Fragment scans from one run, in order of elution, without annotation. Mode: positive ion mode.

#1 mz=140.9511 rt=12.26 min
Ion m/z,Intensity
140.951,999
82.026,61
113.962,60
117.960,57
117.934,52
136.957,44
83.028,41
124.955,41
98.984,40
107.016,37
137.961,36
85.943,35
128.945,31
133.925,31
100.956,29
115.941,29
131.948,29
134.010,29
114.946,28
120.010,28
97.962,27
88.967,25
119.951,25
115.964,24
131.976,24

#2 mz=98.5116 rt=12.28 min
Ion m/z,Intensity
96.009,999
87.004,957
97.009,724
88.005,311
95.011,99
90.946,97
88.024,95
87.053,69
79.018,51
92.949,48
77.997,42
96.092,41
94.010,37

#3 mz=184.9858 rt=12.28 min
Ion m/z,Intensity
161.973,999
179.979,367
162.002,348
116.966,290
132.966,261
148.964,256
117.978,251
181.980,251
142.966,212
84.958,208
157.973,179
134.959,135
167.977,135
182.012,135
102.972,130
166.126,130
141.968,125
174.901,125
125.030,116
150.957,116
178.989,111
107.064,106
119.966,106
145.954,106
156.939,106
131.976,101
116.005,97
128.954,97

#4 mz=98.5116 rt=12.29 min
Ion m/z,Intensity
96.009,999
87.004,618
97.008,453
88.005,154
88.023,58
77.999,50
90.947,44
95.014,29
74.941,26
78.997,23

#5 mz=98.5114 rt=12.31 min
Ion m/z,Intensity
96.009,999
87.004,750
97.009,602
88.025,203
95.010,59
90.947,58
88.002,52
96.103,47
86.008,44
79.009,43
96.047,43
74.975,36
89.949,36

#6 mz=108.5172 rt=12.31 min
Ion m/z,Intensity
96.008,999
87.003,736
105.014,147
97.028,116
106.017,83
99.947,77
99.011,76
98.016,71
77.998,59
88.951,46
86.005,45
100.018,45
95.010,42
104.016,42
86.030,36
95.028,34
94.991,32
97.952,32

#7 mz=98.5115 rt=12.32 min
Ion m/z,Intensity
96.009,999
87.004,618
97.009,522
88.023,305
92.948,86
95.015,47
74.946,41
87.052,39
96.041,16

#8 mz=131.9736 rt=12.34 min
Ion m/z,Intensity
97.011,999
88.004,746
111.020,602
113.965,575
86.096,534
121.025,459
131.974,424
112.017,376
120.023,370
106.016,363
109.018,335
115.966,267
118.032,240
86.066,233
91.969,205
107.013,185
118.966,178
74.934,171
85.035,171
97.992,164
121.967,144
117.921,137
119.950,137
125.950,137
90.947,89

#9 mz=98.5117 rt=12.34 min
Ion m/z,Intensity
96.009,999
87.004,981
97.009,596
88.001,91
88.021,79
93.007,70
95.006,70
89.962,55

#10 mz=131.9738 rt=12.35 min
Ion m/z,Intensity
97.011,999
131.974,826
107.021,570
112.020,495
106.013,446
98.012,396
86.093,371
121.963,363
108.958,339
88.025,314
109.014,305
111.022,281
121.020,264
113.975,248
118.023,239
88.003,223
85.047,198
90.948,198
120.027,198
113.964,190
116.972,182
118.945,182
119.949,149

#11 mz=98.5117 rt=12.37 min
Ion m/z,Intensity
96.009,999
87.003,433
97.010,406
88.022,140
78.004,104
96.040,82
90.947,76
87.109,71
96.872,47

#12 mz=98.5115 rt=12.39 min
Ion m/z,Intensity
96.008,999
87.004,753
97.011,109
86.985,102
90.951,87
88.022,61
83.997,48

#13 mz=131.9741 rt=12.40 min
Ion m/z,Intensity
86.095,999
109.017,395
98.006,304
88.006,281
97.009,263
97.026,236
104.086,173
118.025,173
113.960,164
130.032,150
106.013,145
89.032,132
92.938,114
90.946,109
131.978,109
108.953,86
107.011,82
107.055,77
128.988,64

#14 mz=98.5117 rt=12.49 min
Ion m/z,Intensity
96.009,999
87.002,459
97.011,209
90.946,42
89.964,33

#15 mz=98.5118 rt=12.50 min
Ion m/z,Intensity
96.009,999
87.003,849
97.005,262
88.023,187
86.007,150
96.944,99
79.019,85
88.010,83
88.964,69
90.948,51

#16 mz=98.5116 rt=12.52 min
Ion m/z,Intensity
96.010,999
87.003,809
88.006,178
90.947,77
90.022,68
96.098,63
86.007,47
88.952,26

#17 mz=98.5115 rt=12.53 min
Ion m/z,Intensity
96.009,999
87.004,717
88.022,106
90.947,51
97.005,46
93.031,45
77.995,36
95.119,36
86.008,33
95.012,27
88.003,20
88.950,15

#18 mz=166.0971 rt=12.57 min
Ion m/z,Intensity
84.959,999
166.096,452
124.086,374
143.991,171
138.991,168
162.006,168
102.966,154
163.065,130
140.946,108
120.977,95
125.987,89
120.079,84
126.051,65
116.970,60
115.963,57
137.959,57
84.906,54
125.965,54
142.952,54
126.073,49
149.055,43
149.939,41

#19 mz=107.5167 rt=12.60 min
Ion m/z,Intensity
86.007,999
95.011,623
96.008,190
104.018,176
97.025,110
85.007,93
106.013,59

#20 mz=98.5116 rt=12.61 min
Ion m/z,Intensity
96.009,999
87.004,689
95.012,51
97.011,51
88.022,46
88.005,35
90.946,30
86.007,26
78.001,17
82.994,12

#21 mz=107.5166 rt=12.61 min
Ion m/z,Intensity
86.007,999
95.013,697
97.027,534
105.011,224
97.005,163
84.015,130
87.005,130
88.080,130
90.902,130
98.013,130
85.008,114
90.947,102
103.944,94

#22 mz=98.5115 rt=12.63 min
Ion m/z,Intensity
96.009,999
87.004,706
90.946,42
97.008,40
86.006,36
95.009,32
77.998,28
79.019,13
87.095,10

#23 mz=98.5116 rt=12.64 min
Ion m/z,Intensity
96.009,999
87.004,786
97.009,65
95.010,45
77.998,27
88.023,21
86.005,15
90.947,11

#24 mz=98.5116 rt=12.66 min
Ion m/z,Intensity
96.009,999
87.004,901
86.007,64
97.010,42
95.012,30
77.998,30
88.004,30
90.948,23
88.022,17
87.032,17
79.015,12

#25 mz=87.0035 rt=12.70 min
Ion m/z,Intensity
87.005,999
86.006,511

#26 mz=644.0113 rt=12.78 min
Ion m/z,Intensity
644.007,999
506.334,190
595.825,170
418.055,132
358.755,120
172.911,116
417.702,116
506.734,116
485.858,112
544.649,112
518.757,108
562.170,108
404.200,105
449.213,105
477.699,105
629.628,105
389.809,101
413.027,101
619.670,101
450.741,97
554.726,97
594.699,97
264.871,93
305.038,93
344.880,93
460.708,93
478.327,93
552.401,93

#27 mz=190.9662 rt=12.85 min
Ion m/z,Intensity
167.952,999
167.975,315
185.963,311
143.976,233
148.944,202
125.938,198
149.937,148
151.934,148
134.893,136
121.962,132
168.941,132
135.047,113
172.959,113
184.952,113
116.000,105
116.928,105
138.057,105
140.951,101
186.949,101
143.947,97
100.952,93
126.988,93
142.964,89
150.908,89
150.936,89
169.946,89
94.979,86
119.012,86

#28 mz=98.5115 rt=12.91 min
Ion m/z,Intensity
96.009,999
87.003,754
90.948,65
97.010,38
95.011,34
78.000,33
87.106,24
89.963,19
86.005,15
89.888,11

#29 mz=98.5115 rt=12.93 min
Ion m/z,Intensity
96.009,999
87.003,928
95.011,90
90.946,73
86.005,63
88.012,31
97.007,22
78.002,17
95.923,17
95.970,17
89.936,14
88.948,10

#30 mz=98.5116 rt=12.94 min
Ion m/z,Intensity
96.009,999
87.004,684
86.007,68
95.012,67
97.009,58
77.998,31
90.947,27
96.050,19
90.926,17
96.100,17
79.018,16
88.010,13
94.053,11

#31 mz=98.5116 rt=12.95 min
Ion m/z,Intensity
96.009,999
87.004,653
95.011,69
77.999,45
88.023,30
97.007,25
90.947,20
86.095,18
86.983,18
96.069,17
86.008,12
89.941,11
88.005,11

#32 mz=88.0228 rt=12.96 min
Ion m/z,Intensity
86.003,999
77.986,568
80.943,509

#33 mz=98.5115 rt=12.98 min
Ion m/z,Intensity
96.009,999
87.003,873
86.005,109
97.007,78
95.010,50
88.023,30
77.999,28
95.982,23
90.948,22

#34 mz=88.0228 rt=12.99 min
Ion m/z,Intensity
86.007,999
86.080,248
77.998,190

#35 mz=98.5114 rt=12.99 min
Ion m/z,Intensity
96.009,999
87.004,723
97.007,67
90.948,56
95.010,46
86.005,45
88.023,18
95.030,18
86.935,17
81.937,15
89.962,15
90.908,15
79.937,12

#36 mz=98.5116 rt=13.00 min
Ion m/z,Intensity
87.004,999
96.009,943
90.946,64
88.022,52
86.003,28
95.012,21
78.008,20
88.005,19
77.996,18

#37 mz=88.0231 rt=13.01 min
Ion m/z,Intensity
77.998,999
86.007,661
83.872,446
86.026,323

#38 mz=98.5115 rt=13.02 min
Ion m/z,Intensity
96.009,999
87.004,589
90.946,74
97.008,50
95.012,41
77.997,37
86.005,30
94.003,16
86.883,16
76.932,13

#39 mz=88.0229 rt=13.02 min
Ion m/z,Intensity
86.012,999
88.026,660
83.994,575
86.059,457

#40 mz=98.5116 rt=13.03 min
Ion m/z,Intensity
87.004,999
96.008,929
86.006,85
87.039,71
90.944,67
97.010,66
88.023,57
88.005,33
87.116,32
95.010,32
77.999,29
93.074,29
79.000,27
96.060,26
95.863,18

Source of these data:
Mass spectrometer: maXis 4G
Study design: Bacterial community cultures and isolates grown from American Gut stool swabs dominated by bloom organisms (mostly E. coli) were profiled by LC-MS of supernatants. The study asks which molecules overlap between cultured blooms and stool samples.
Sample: run type: blank
Project: AMG Bloom Attack
Repository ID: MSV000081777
